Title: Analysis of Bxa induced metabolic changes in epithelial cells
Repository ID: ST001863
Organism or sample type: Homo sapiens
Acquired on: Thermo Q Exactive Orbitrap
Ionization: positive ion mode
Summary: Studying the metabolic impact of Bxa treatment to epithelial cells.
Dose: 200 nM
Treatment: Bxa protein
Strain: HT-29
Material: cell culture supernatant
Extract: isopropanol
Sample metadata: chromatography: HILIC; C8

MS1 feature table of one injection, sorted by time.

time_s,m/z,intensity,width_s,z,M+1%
495,647.102,2.7e4,8,-,-
495,479.051,3.3e4,11,-,-
496,122.081,1.3e5,2,-,-
496,451.105,2.7e4,6,2,30
496,310.999,2.5e4,10,-,-
496,346.010,2.2e4,10,-,-
496,443.117,1.4e5,7,2,30
496,144.982,5.4e4,8,-,-
496,172.094,1.8e4,4,-,-
497,535.130,9.4e4,7,2,37
497,527.645,7.5e4,6,2,104
497,152.071,7.3e4,4,1,8
497,316.321,9.0e4,9,1,20
497,248.164,5.6e4,7,1,15
497,427.079,3.3e4,6,-,-
497,250.178,2.5e4,6,-,-
497,330.301,2.2e4,9,-,-
497,438.379,2.0e4,8,1,28
497,122.081,1.5e5,2,-,-
497,74.096,8.8e4,3,-,-
497,202.078,2.8e4,9,-,-
497,146.980,2.7e4,7,-,-
497,399.251,2.2e4,8,1,22
498,240.121,2.8e4,3,-,-
498,259.028,3.2e4,7,-,-
498,249.173,2.2e4,7,-,-
498,482.406,2.0e4,13,1,37
499,276.144,5.5e4,4,1,13
499,327.015,2.7e4,8,-,-
499,226.952,2.1e4,9,-,-
499,138.068,2.3e4,3,-,-
500,268.052,2.6e4,3,-,-
501,124.086,9.6e4,2,-,-
502,243.184,3.7e4,3,-,-
502,207.207,3.1e4,3,-,-
502,105.104,8.9e4,5,-,-
503,90.055,9.8e4,2,-,-
503,160.133,1.3e5,3,1,8
503,322.110,4.3e4,4,-,-
503,453.180,4.1e4,3,-,-
503,307.110,2.5e4,2,-,-
503,490.161,2.0e4,4,1,29
504,416.198,1.5e5,2,1,14
504,547.267,2.4e4,2,-,-
504,438.180,2.3e4,2,-,-
504,176.041,2.4e4,3,-,-
504,90.055,1.4e5,3,-,-
504,524.217,7.4e4,2,1,19
504,133.074,5.5e4,4,-,-
504,160.097,3.3e4,3,-,-
504,152.022,2.7e4,3,-,-
504,561.198,2.4e4,2,-,-
505,118.086,1.7e5,2,-,-
505,430.129,4.3e4,2,1,11
505,669.217,3.0e4,2,-,-
505,202.078,2.4e4,6,-,-
505,196.170,1.6e5,2,-,-
505,393.147,1.3e5,2,1,13
505,566.701,7.3e4,1,2,45
505,632.235,6.7e4,2,-,-
505,740.755,3.8e4,1,2,95
505,686.746,3.4e4,1,-,-
505,408.147,2.9e4,2,1,15
505,585.192,2.8e4,1,-,-
505,330.065,2.1e4,2,-,-
505,371.165,2.0e5,1,1,12
505,740.254,1.3e5,1,1,26
505,620.710,1.2e5,1,2,49
505,517.140,6.9e4,2,1,12
505,628.697,4.9e4,1,2,64
505,501.668,4.1e4,1,-,-
505,609.719,3.3e4,1,-,-
505,756.228,2.1e4,1,-,-
506,349.183,6.3e4,2,1,16
506,161.038,1.9e4,5,-,-
507,84.044,1.8e5,2,-,-
507,457.218,2.0e4,3,-,-
508,242.100,1.2e5,5,1,9
508,240.088,1.2e5,5,-,-
508,148.097,5.6e4,8,-,-
508,256.061,4.6e4,5,-,-
508,173.452,3.1e4,5,-,-
508,166.050,2.8e4,3,-,-
508,190.119,2.7e4,3,-,-
508,183.076,1.6e5,3,1,7
508,89.071,5.1e4,3,-,-
508,217.115,5.0e4,2,-,-
508,354.627,3.6e4,3,-,-
508,242.102,3.2e4,4,-,-
508,357.009,2.3e4,3,-,-
508,491.140,8.1e4,4,-,-
508,259.071,5.6e4,5,-,-
508,258.074,4.5e4,5,-,-
508,364.183,4.0e4,4,-,-
508,473.167,3.9e4,3,-,-
508,173.454,3.8e4,4,-,-
508,237.087,3.2e4,2,-,-
508,493.136,3.0e4,4,-,-
508,172.108,2.5e4,4,-,-
508,108.804,2.1e4,3,-,-
508,690.273,2.0e4,3,-,-
508,108.806,1.9e4,3,-,-
509,173.092,5.0e4,3,-,-
509,393.210,3.5e4,3,-,-
509,355.012,3.4e4,4,-,-
509,129.066,2.2e4,3,-,-
509,708.246,1.1e5,3,1,28
509,315.060,1.1e5,5,-,-
509,274.033,4.4e4,4,-,-
509,730.228,3.1e4,4,1,33
509,513.122,2.9e4,5,-,-
509,155.081,2.2e4,4,-,-
509,101.071,1.9e4,5,-,-
509,159.076,1.6e5,4,1,10
509,473.176,1.1e5,5,1,22
509,495.158,9.9e4,6,1,15
509,257.067,6.7e4,5,-,-
509,189.123,5.8e4,3,-,-
509,246.073,3.1e4,4,-,-
509,302.066,2.3e4,5,-,-
510,241.093,1.8e5,5,-,-
510,220.120,7.2e4,3,-,-
510,317.056,4.3e4,5,-,-
510,415.192,3.2e4,3,1,18
510,696.290,2.5e4,5,-,-
510,492.144,2.0e4,2,-,-
510,146.081,8.9e4,3,1,6
511,337.042,2.4e4,8,-,-
511,197.090,8.3e4,1,1,10
511,198.085,6.1e4,4,-,-
511,609.719,4.4e4,2,2,42
511,718.272,2.9e4,3,1,28
511,414.196,2.4e4,2,-,-
511,517.140,8.1e4,2,1,15
511,169.058,5.2e4,7,-,-
511,617.702,3.5e4,1,2,67
511,737.247,3.2e4,1,1,23
511,213.064,2.1e4,2,-,-
511,756.228,2.1e4,2,1,31
511,625.689,2.0e4,1,-,-
512,184.986,1.9e5,3,-,-
512,740.254,1.8e5,2,1,23
512,628.697,8.7e4,2,2,44
512,501.668,7.7e4,2,-,-
512,278.052,7.2e4,4,1,10
512,740.756,6.8e4,2,2,61
512,140.996,6.0e4,3,-,-
512,509.153,5.4e4,2,-,-
512,748.241,3.9e4,2,2,69
512,408.147,2.6e4,4,-,-
512,535.104,1.8e4,2,-,-
512,139.988,1.3e5,3,-,-
512,175.108,1.3e5,5,1,7
512,381.622,4.3e4,2,-,-
512,330.065,3.1e4,5,-,-
512,585.192,1.9e4,2,2,47
512,163.123,4.5e4,4,1,11
512,170.092,2.4e4,5,-,-
513,158.027,9.0e4,11,-,-
513,137.071,5.9e4,9,-,-
513,218.138,2.4e4,12,1,17
513,430.129,2.2e4,4,-,-
513,154.059,3.7e4,6,-,-
513,136.048,2.8e4,5,-,-
513,140.068,2.5e4,11,-,-
513,170.033,1.9e4,6,-,-
514,144.982,7.2e4,33,-,-
514,289.293,5.9e4,34,-,-
514,191.040,4.7e4,10,-,-
514,216.063,3.0e4,4,-,-
514,74.096,1.0e5,25,1,5
514,250.178,4.6e4,11,1,14
514,72.081,4.1e4,16,-,-
514,194.154,3.2e4,33,-,-
514,226.952,2.6e4,10,-,-
515,132.102,2.0e5,41,1,7
515,122.081,1.2e5,35,1,5
515,186.981,1.0e5,5,-,-
515,228.098,4.9e4,4,1,12
515,298.101,2.7e4,4,-,-
515,276.119,1.4e5,5,1,14
515,316.321,1.2e5,48,-,-
515,262.180,3.5e4,48,1,20
515,353.117,3.4e4,14,-,-
515,171.084,6.5e4,15,-,-
515,526.432,2.3e4,34,-,-
516,161.970,9.1e4,5,-,-
516,146.980,3.6e4,34,-,-
516,158.027,9.7e4,6,-,-
516,353.011,2.8e4,4,-,-
516,371.000,6.8e4,4,1,12
516,145.954,5.6e4,12,-,-
516,163.965,3.7e4,6,-,-
516,116.972,3.5e4,11,-,-
516,317.325,2.5e4,34,-,-
516,306.895,2.4e4,10,-,-
516,392.982,1.9e4,4,-,-
517,140.996,1.1e5,11,-,-
517,242.077,5.3e4,6,-,-
517,434.189,3.5e4,6,1,19
